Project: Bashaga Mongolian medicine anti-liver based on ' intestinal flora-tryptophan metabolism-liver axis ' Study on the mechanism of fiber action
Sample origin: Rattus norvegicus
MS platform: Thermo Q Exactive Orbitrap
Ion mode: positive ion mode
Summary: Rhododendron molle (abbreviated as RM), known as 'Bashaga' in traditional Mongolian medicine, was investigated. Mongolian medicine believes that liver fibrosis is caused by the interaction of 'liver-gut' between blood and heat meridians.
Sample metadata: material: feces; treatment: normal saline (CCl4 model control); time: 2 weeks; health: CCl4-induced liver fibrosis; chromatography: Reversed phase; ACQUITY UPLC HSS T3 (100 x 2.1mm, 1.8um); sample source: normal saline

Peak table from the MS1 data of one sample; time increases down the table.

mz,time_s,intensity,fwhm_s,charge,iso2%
373.3061,237,1.1e6,13,-,-
132.0810,237,1.0e6,9,-,-
347.2218,237,1.0e6,17,-,-
281.1384,237,9.5e5,9,-,-
627.2431,237,9.1e5,9,-,-
667.2353,237,9.0e5,13,-,-
385.1282,237,8.8e5,9,-,-
114.1275,237,7.1e5,7,-,-
369.2426,237,7.0e5,52,-,-
359.2581,237,6.9e5,15,-,-
200.2107,237,6.6e5,9,-,-
326.1964,237,6.5e5,13,-,-
538.3589,237,6.3e5,7,-,-
393.3116,237,5.8e5,7,-,-
303.2319,237,5.5e5,52,-,-
491.3001,237,1.9e5,17,-,-
353.2475,239,1.9e6,11,1,-
277.2165,239,1.5e6,50,-,-
407.2794,239,9.8e5,15,1,-
317.2114,239,7.3e5,43,-,-
637.2247,239,6.8e5,15,-,-
296.2304,239,6.1e5,15,-,-
498.3255,239,5.7e5,15,-,-
427.2843,239,5.4e5,56,-,-
404.2521,239,4.6e5,17,-,-
512.3047,239,3.0e5,17,-,-
427.2669,241,2.3e6,9,-,-
363.2531,241,1.9e6,9,-,-
403.2482,241,9.6e5,24,-,-
615.2441,241,7.9e5,9,-,-
613.3600,241,6.5e5,13,-,-
177.1640,241,6.2e5,7,-,-
445.2951,241,5.4e5,52,-,-
257.1900,241,5.0e5,17,-,-
299.2370,241,4.3e5,26,-,-
317.2478,241,3.2e5,15,-,-
387.1443,241,3.2e5,45,-,-
406.2674,241,2.7e5,19,-,-
541.2988,241,2.5e5,30,-,-
113.0350,241,2.3e5,89,-,-
408.3952,244,2.1e6,9,-,-
329.2324,244,1.3e6,9,-,-
401.1608,244,1.1e6,15,-,-
473.3265,244,1.0e6,33,1,-
333.2062,244,1.0e6,39,-,-
351.2165,244,7.6e5,65,-,-
414.3216,244,6.4e5,9,-,-
417.2636,244,6.1e5,22,-,-
607.2150,244,5.7e5,11,-,-
287.2008,244,5.6e5,13,-,-
665.2200,244,5.5e5,9,-,-
602.2596,244,5.0e5,9,-,-
359.2218,244,4.5e5,45,-,-
399.2530,244,3.6e5,17,-,-
417.2253,244,2.8e5,48,-,-
285.1851,244,2.6e5,15,-,-
417.3357,244,2.2e5,43,-,-
321.2062,244,1.8e5,20,-,-
182.1179,246,9.3e5,9,-,-
219.1018,246,8.4e5,20,-,-
416.2466,246,6.2e5,26,-,-
277.1437,246,3.8e5,9,-,-
245.1538,246,3.7e5,20,-,-
251.1278,246,1.9e5,11,-,-
195.1384,248,7.7e5,26,-,-
135.1171,248,7.0e5,13,-,-
384.2597,248,4.4e5,9,-,-
407.2061,248,4.3e5,11,-,-
389.1960,248,4.3e5,15,-,-
472.3495,248,3.4e5,22,-,-
279.2321,250,2.3e6,11,-,-
367.3322,250,1.7e6,9,-,-
214.2532,250,1.1e6,11,-,-
439.3573,250,9.8e5,11,-,-
333.2635,250,8.4e5,9,-,-
423.3255,250,7.4e5,11,-,-
150.0916,250,5.1e5,9,-,-
457.3679,250,4.6e5,15,-,-
861.2943,250,3.3e5,9,-,-
407.2945,250,2.7e5,24,-,-
463.3053,250,2.4e5,43,-,-
336.2253,250,1.9e5,22,-,-
261.1851,250,1.7e5,48,-,-
153.1276,250,1.6e5,13,-,-
302.2328,252,1.0e6,6,-,-
379.2464,252,4.8e5,17,-,-
475.3056,252,2.9e5,67,-,-
877.3255,252,2.5e5,17,-,-
295.2270,254,2.1e6,15,-,-
345.1336,254,1.6e6,9,-,-
309.1600,254,1.3e6,9,-,-
278.2197,254,3.6e5,15,-,-
361.2375,254,3.4e5,33,-,-
323.2219,254,3.0e5,22,-,-
359.2695,254,2.7e5,13,-,-
447.2729,254,2.4e5,33,-,-
461.2894,254,2.2e5,20,-,-
343.2269,254,2.1e5,69,-,-
285.2214,254,1.9e5,15,-,-
117.9599,254,1.5e5,17,-,-
